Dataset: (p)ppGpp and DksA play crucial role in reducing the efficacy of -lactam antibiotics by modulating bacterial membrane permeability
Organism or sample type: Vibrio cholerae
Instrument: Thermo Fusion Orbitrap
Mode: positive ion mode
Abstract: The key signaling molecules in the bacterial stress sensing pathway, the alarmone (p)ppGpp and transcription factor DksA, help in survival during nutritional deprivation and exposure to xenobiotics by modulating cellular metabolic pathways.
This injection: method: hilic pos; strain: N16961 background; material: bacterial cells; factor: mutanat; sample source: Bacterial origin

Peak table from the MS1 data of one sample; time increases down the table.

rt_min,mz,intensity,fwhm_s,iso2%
6.30,203.1139,3.4e4,7,-
6.30,521.0671,2.9e4,9,-
6.30,322.1246,2.6e4,7,-
6.30,581.0048,2.4e4,7,-
6.30,185.0323,2.4e4,7,-
6.30,646.0561,2.2e4,7,-
6.30,184.0969,2.2e4,11,-
6.30,273.0371,1.7e4,7,-
6.30,399.9710,1.6e4,9,-
6.30,87.0442,1.5e4,7,-
6.30,543.0489,1.5e4,7,-
6.30,345.0708,1.4e4,12,-
6.30,86.0602,9.9e3,9,-
6.30,429.0404,6.4e3,21,-
6.30,141.1135,6.4e3,27,-
6.30,282.2793,6.1e3,21,-
6.30,383.9970,5.0e3,7,-
6.33,112.0507,6.7e4,11,-
6.33,225.0159,3.8e4,12,-
6.33,472.8817,3.7e4,11,-
6.33,244.1292,2.8e4,11,-
6.33,624.0951,2.8e4,9,-
6.33,106.0500,2.8e4,7,-
6.33,456.9076,2.4e4,12,-
6.33,346.0412,1.6e4,11,-
6.33,622.0450,1.5e4,7,-
6.33,203.1390,1.4e4,9,-
6.33,439.9773,1.1e4,12,-
6.33,592.8407,8.8e3,20,-
6.33,230.1136,8.5e3,9,-
6.33,497.9480,7.8e3,9,-
6.33,440.9339,6.2e3,9,-
6.36,258.1102,6.3e4,11,-
6.36,132.1020,6.0e4,7,-
6.36,175.1077,3.3e4,9,-
6.36,556.3216,2.9e4,7,-
6.36,434.9257,2.7e4,9,-
6.36,223.0826,2.5e4,7,-
6.36,243.0265,2.5e4,12,-
6.36,386.0473,2.1e4,11,-
6.36,517.0122,1.8e4,11,-
6.36,570.8587,1.7e4,12,-
6.36,152.0567,1.7e4,11,-
6.36,418.9518,1.5e4,9,-
6.36,268.0850,1.5e4,11,-
6.36,554.8847,1.3e4,12,-
6.36,608.8147,1.0e4,12,-
6.36,706.7916,1.0e4,11,-
6.36,690.8176,9.3e3,11,-
6.36,365.0623,7.9e3,9,-
6.36,689.0711,6.1e3,7,-
6.36,412.0420,5.1e3,27,-
6.39,428.0368,5.2e4,28,-
6.39,651.1153,4.3e4,9,-
6.39,145.1336,3.9e4,9,-
6.39,198.0526,3.7e4,5,-
6.39,291.9749,2.2e4,7,-
6.39,563.9436,1.7e4,14,-
6.39,587.9435,1.6e4,9,-
6.39,110.0714,1.6e4,21,-
6.39,546.9172,1.4e4,18,-
6.39,113.0710,1.4e4,11,-
6.39,635.1416,1.2e4,9,-
6.39,668.8358,1.1e4,11,-
6.39,200.0319,1.0e4,9,-
6.39,351.0588,9.9e3,9,-
6.39,521.9798,9.7e3,9,-
6.39,115.0867,9.5e3,28,-
6.39,606.9385,9.5e3,12,-
6.39,122.0714,8.3e3,11,-
6.39,652.8616,6.8e3,9,-
6.39,329.0048,6.4e3,46,-
6.39,120.0557,5.8e3,7,-
6.39,372.3191,5.1e3,41,-
6.39,804.7681,5.1e3,7,-
6.42,506.7827,3.1e4,11,-
6.42,490.8086,2.0e4,11,-
6.42,537.9541,1.8e4,12,-
6.42,198.0849,1.6e4,7,-
6.42,131.0816,9.9e3,50,-
6.42,404.0258,9.4e3,20,-
6.42,642.7160,9.3e3,11,-
6.42,395.0711,8.8e3,11,-
6.42,570.9167,7.9e3,12,-
6.42,568.1381,7.7e3,12,-
6.42,257.2476,5.9e3,44,-
6.42,275.9347,5.8e3,12,-
6.45,500.1755,4.8e4,7,-
6.45,544.7386,4.8e4,14,-
6.45,111.0554,3.0e4,39,-
6.45,272.8729,2.0e4,14,-
6.45,329.0858,1.7e4,7,-
6.45,414.8138,1.6e4,19,-
6.45,546.7366,1.5e4,12,-
6.45,256.8989,1.4e4,16,-
6.45,465.9928,1.1e4,27,-
6.45,266.1057,1.1e4,16,-
6.45,123.0792,9.8e3,18,-
6.45,626.7416,8.6e3,9,-
6.45,222.1125,6.5e3,51,-
6.45,666.6958,6.0e3,9,-
6.45,276.8442,4.3e3,14,-
6.48,528.7647,4.0e4,12,-
6.48,176.8941,3.3e4,21,-
6.48,688.1739,2.7e4,9,-
6.48,408.8057,2.7e4,12,-
6.48,312.8269,2.7e4,19,-
6.48,441.1110,2.4e4,5,-
6.48,566.7207,2.4e4,14,-
6.48,230.1864,2.1e4,7,-
6.48,278.8809,2.0e4,23,-
6.48,392.8318,1.9e4,16,-
6.48,664.6979,1.5e4,14,-
6.48,259.2268,1.3e4,60,-
6.48,680.6720,1.3e4,12,-
6.48,512.7908,1.3e4,14,-
6.48,448.7597,1.2e4,16,-
6.48,417.1981,1.0e4,7,-
6.48,648.7235,9.8e3,7,-
6.48,718.6272,9.4e3,11,-
6.48,778.6482,9.3e3,9,-
6.48,800.6303,8.6e3,9,-
6.48,232.9015,7.7e3,25,-
6.48,508.7805,7.7e3,9,-
6.48,370.8409,7.1e3,14,-
6.48,256.2635,6.6e3,46,-
6.48,762.6738,5.5e3,9,-
6.48,292.8182,5.2e3,18,-
6.51,430.7877,5.1e4,16,-
6.51,427.0953,4.8e4,7,-
6.51,446.7615,4.0e4,16,-
6.51,582.6947,2.2e4,14,-
6.51,432.7858,1.4e4,16,-
6.51,142.9481,1.1e4,28,-
6.51,550.7467,1.0e4,18,-
6.51,465.0511,9.8e3,9,-
6.51,604.6764,8.3e3,12,-
6.51,292.2200,7.1e3,50,-
6.51,237.9788,6.3e3,25,-
6.51,247.0479,5.7e3,21,-
6.51,370.8498,5.5e3,7,-
6.51,160.9201,5.5e3,28,-
6.51,139.1231,4.8e3,12,-
6.51,704.6517,4.8e3,9,-
6.51,740.6091,4.7e3,7,-
6.54,158.9220,6.4e4,30,-
6.54,117.0911,6.0e4,264,-
6.54,358.1012,2.8e4,7,-
6.54,468.7435,1.9e4,16,-
6.54,264.0900,1.9e4,9,-
6.54,422.7172,1.6e4,34,-
6.54,296.8530,1.3e4,19,-
6.54,702.6536,1.2e4,11,-
6.54,375.2240,1.2e4,16,-
6.54,452.7696,9.3e3,18,-
6.54,282.2217,7.8e3,50,-
6.54,367.2382,7.6e3,44,-
6.54,470.7415,7.2e3,16,-
6.54,686.6800,6.9e3,11,-
6.54,400.9414,6.4e3,23,-
6.54,544.6739,6.2e3,14,-
6.54,568.7188,6.0e3,14,-
6.54,584.6928,5.4e3,12,-
6.54,504.7203,5.1e3,19,-
6.54,444.4049,4.3e3,9,-
6.54,174.8865,4.3e3,14,-
6.57,217.1678,2.9e4,7,-
6.57,273.2424,2.4e4,282,-
6.57,254.1266,1.8e4,7,-
6.57,484.7175,1.5e4,16,-
6.57,416.9151,1.3e4,18,-
6.57,408.7409,1.3e4,28,-
6.57,486.7157,5.7e3,14,-
6.57,558.6502,5.7e3,19,-
6.57,526.7025,5.3e3,14,-
6.57,678.6092,5.1e3,11,-
6.57,454.8712,5.0e3,19,-
6.57,133.0860,5.0e3,23,-
6.57,268.1040,4.3e3,12,-
6.60,196.8779,6.2e4,27,-
6.60,254.1612,3.5e4,12,-
6.60,368.7875,2.1e4,28,-
6.60,406.7433,2.1e4,30,-
6.60,332.8108,2.0e4,30,-
6.60,386.7589,1.2e4,18,-
6.60,370.7849,1.1e4,18,-
6.60,134.1176,1.0e4,9,-
6.60,322.7611,9.4e3,30,-
6.60,352.8135,8.6e3,23,-
6.60,542.6763,8.5e3,16,-
6.60,108.0557,8.2e3,37,-
6.60,520.6943,7.5e3,12,-
6.60,251.2047,7.1e3,53,-
6.60,392.7669,7.0e3,27,-
6.60,137.0652,5.8e3,27,-
6.60,618.6064,5.5e3,12,-
6.60,234.9082,5.1e3,14,-
6.60,438.8972,5.0e3,21,-
6.60,522.6919,4.5e3,11,-
6.63,164.1282,2.0e4,11,-
6.63,384.7614,1.8e4,28,-
6.63,308.7844,8.6e3,28,-
6.63,480.6760,8.0e3,30,-
6.63,324.7585,7.5e3,30,-
6.63,306.3004,7.1e3,51,-
6.63,498.6474,6.9e3,28,-
6.63,153.1275,6.7e3,37,-
6.63,224.1160,5.6e3,7,-
6.63,560.6478,4.4e3,19,-
6.63,508.0032,4.4e3,23,-
6.66,215.2231,3.2e4,39,-
6.66,286.7844,2.5e4,35,-
6.66,143.1180,2.3e4,11,-
6.66,214.8499,2.3e4,44,-
6.66,424.7149,1.2e4,30,-
6.66,198.8760,1.1e4,34,-
6.66,316.8369,9.4e3,34,-
6.66,390.7694,9.2e3,32,-
6.66,482.6734,7.7e3,28,-
6.66,252.1806,7.5e3,41,-
6.66,496.6499,6.5e3,23,-
6.66,370.7668,6.4e3,23,-
6.66,466.6994,6.3e3,23,-
6.66,388.3423,5.1e3,28,-
6.69,180.9040,1.7e4,34,-
6.69,679.0651,1.7e4,7,-
6.69,325.1129,1.6e4,7,-
6.69,202.1550,1.3e4,7,-
6.69,362.7144,1.2e4,30,-
6.69,593.8436,7.8e3,7,-
6.69,161.1285,6.1e3,9,-
6.69,131.1342,5.6e3,7,-
6.72,543.1322,6.6e4,9,-
6.72,132.1150,5.8e4,9,-
6.72,72.0809,4.9e4,12,-
6.72,527.1583,1.7e4,7,-
6.72,487.1656,1.6e4,7,-
6.72,505.1761,1.2e4,7,-
6.72,617.0650,1.0e4,7,-
6.72,168.1496,9.8e3,19,-
6.72,72.0445,7.0e3,12,-
6.72,377.2630,5.1e3,25,-
6.75,169.0738,4.5e4,9,-
6.75,668.1244,3.6e4,7,-
6.75,153.0999,2.4e4,9,-
6.75,235.1540,2.1e4,41,-
6.75,131.1370,1.9e4,7,-
6.75,652.1505,1.3e4,7,-
6.75,706.0803,1.2e4,7,-
6.75,420.6729,8.0e3,28,-
6.75,115.0885,7.5e3,9,-
6.75,199.2056,7.4e3,53,-
6.78,347.1926,2.2e4,9,-
6.78,287.2217,1.1e4,60,-
6.78,131.1008,9.6e3,9,-
6.78,158.0965,6.3e3,39,-
6.78,611.1851,4.8e3,16,-
6.78,444.6993,4.7e3,28,-
6.78,334.8088,4.6e3,37,-
6.78,275.8475,4.5e3,23,-
6.78,502.6580,4.3e3,18,-
6.81,360.7170,1.5e4,32,-
6.81,145.1084,1.5e4,14,-
6.81,346.7404,1.4e4,28,-
6.81,306.7873,1.2e4,28,-
6.81,203.0855,8.5e3,39,-
6.81,292.7925,8.4e3,19,-
6.81,290.2771,5.4e3,27,-
6.81,446.6970,4.8e3,25,-
6.81,226.1802,4.3e3,14,-
6.83,85.1013,1.8e4,115,-
6.83,199.1693,1.1e4,46,-
6.83,254.8365,9.5e3,28,-
6.83,337.3143,7.9e3,51,-
6.83,81.0530,7.8e3,23,-
6.83,263.2492,6.9e3,51,-
6.83,422.6703,5.5e3,25,-
6.83,221.1384,5.2e3,34,-
6.83,125.0710,4.6e3,27,-
6.83,504.6554,4.4e3,23,-
6.83,112.0870,4.3e3,18,-
6.86,237.0904,6.5e4,11,-
6.86,215.1754,4.8e4,7,-
6.86,233.1496,2.7e4,7,-
6.86,211.1917,2.3e4,81,-
6.86,270.8105,2.0e4,32,-
6.86,275.0463,1.8e4,7,-
6.86,308.7665,1.6e4,23,-
6.86,288.7820,1.4e4,34,-
6.86,144.9275,1.3e4,25,-
6.86,101.0598,1.1e4,215,-
6.86,71.0857,1.1e4,144,-
6.86,313.0022,1.0e4,9,-
6.86,136.1050,8.3e3,98,-
6.86,215.1254,7.5e3,14,-
6.86,189.0693,7.0e3,11,-
6.86,520.6292,6.6e3,30,-
6.86,464.7019,6.4e3,21,-
6.86,188.8253,6.2e3,11,-
6.86,418.6757,6.1e3,25,-
6.86,368.7224,6.0e3,25,-
6.86,538.1627,5.3e3,14,-
6.86,528.6816,5.3e3,12,-
6.86,309.2466,5.2e3,35,-
6.86,473.2646,5.2e3,9,-
6.86,620.5857,5.1e3,16,-
6.86,484.6529,4.8e3,16,-
6.86,294.7899,4.7e3,18,-
6.86,402.7018,4.6e3,23,-
6.86,273.1673,4.5e3,12,-
6.89,344.7432,1.4e4,30,-
6.89,127.1231,1.3e4,32,-
6.89,96.9219,1.2e4,30,-
6.89,310.7640,1.1e4,25,-
6.89,107.0704,1.0e4,67,-
6.89,382.6988,9.7e3,19,-
6.89,264.2534,9.5e3,129,-
6.89,146.1652,7.5e3,30,-
6.89,306.2429,6.6e3,23,-
6.89,192.0689,6.5e3,9,-
6.89,518.6319,6.1e3,23,-
6.89,112.0758,6.0e3,14,-
6.89,118.0944,5.9e3,37,-
6.89,213.2074,5.9e3,34,-
6.89,228.8181,5.7e3,23,-
6.89,364.7121,5.5e3,25,-
6.89,111.1169,5.1e3,19,-
6.89,142.0863,4.7e3,11,-
6.89,180.1595,4.6e3,34,-
6.92,667.2293,6.6e4,7,-
6.92,181.0285,4.2e4,25,-
6.92,129.1023,3.9e4,9,-
6.92,217.1547,2.8e4,7,-
6.92,371.3157,1.9e4,58,-
6.92,779.1178,1.9e4,5,-
6.92,149.0234,1.9e4,131,-
6.92,210.1700,1.8e4,289,-
6.92,191.1025,1.5e4,7,-
6.92,445.1202,1.4e4,51,-
6.92,148.6567,9.3e3,25,-
6.92,175.1329,9.2e3,246,-
6.92,328.7692,8.8e3,28,-
6.92,280.1625,8.1e3,80,-
6.92,227.1754,7.0e3,46,-
6.92,205.0859,6.5e3,44,-
6.92,116.0165,5.8e3,41,-
6.92,458.6290,5.4e3,21,-
6.92,269.2112,5.1e3,34,-
6.92,144.1019,4.3e3,11,-
6.92,376.6834,4.3e3,11,-
6.95,163.1329,3.5e4,112,-
6.95,139.1118,3.0e4,62,-
6.95,289.2738,2.1e4,57,-
6.95,247.2268,1.4e4,57,-
6.95,234.8339,1.4e4,32,-
6.95,420.3190,1.4e4,89,-
6.95,128.0707,1.4e4,9,-
6.95,272.8079,1.1e4,28,-
6.95,280.0967,1.1e4,200,-
6.95,89.1075,9.9e3,16,-
6.95,384.6964,9.6e3,18,-
6.95,354.2852,9.3e3,53,-
6.95,293.1748,8.5e3,55,-
6.95,330.7664,7.5e3,21,-
6.95,434.6497,7.0e3,14,-
6.95,274.8265,6.6e3,23,-
6.95,246.7841,6.5e3,21,-
6.95,452.3219,6.4e3,19,-
6.95,336.6907,6.4e3,21,-
6.95,436.6471,6.3e3,25,-
6.95,404.6991,6.2e3,21,-
6.95,300.7534,6.1e3,12,-
6.95,318.7195,5.7e3,16,-
6.95,187.1264,5.1e3,34,-
6.95,338.6881,4.7e3,12,-
6.95,83.0857,4.7e3,27,-
6.95,170.0964,4.6e3,16,-
6.95,386.6939,4.5e3,19,-
6.95,346.0094,4.4e3,7,-
6.98,121.0860,6.8e4,168,-
6.98,117.0911,6.1e4,27,-
6.98,279.2723,3.9e4,128,-
6.98,141.1638,1.1e4,138,-
6.98,226.8208,1.0e4,18,-
6.98,139.1482,8.6e3,21,-
6.98,260.7609,8.5e3,23,-
6.98,203.0811,8.1e3,37,-
6.98,217.1071,7.6e3,39,-
6.98,186.8283,7.6e3,27,-
6.98,131.0816,7.6e3,16,-
6.98,309.2273,7.0e3,39,-
6.98,89.0598,6.3e3,48,-
6.98,244.7869,6.2e3,21,-
6.98,99.0806,6.2e3,48,-
6.98,115.0754,5.6e3,35,-
6.98,356.7722,5.6e3,11,-
6.98,282.8397,5.6e3,16,-
6.98,132.0656,4.9e3,14,-
6.98,327.0083,4.4e3,28,-
7.01,324.7405,2.5e4,16,-
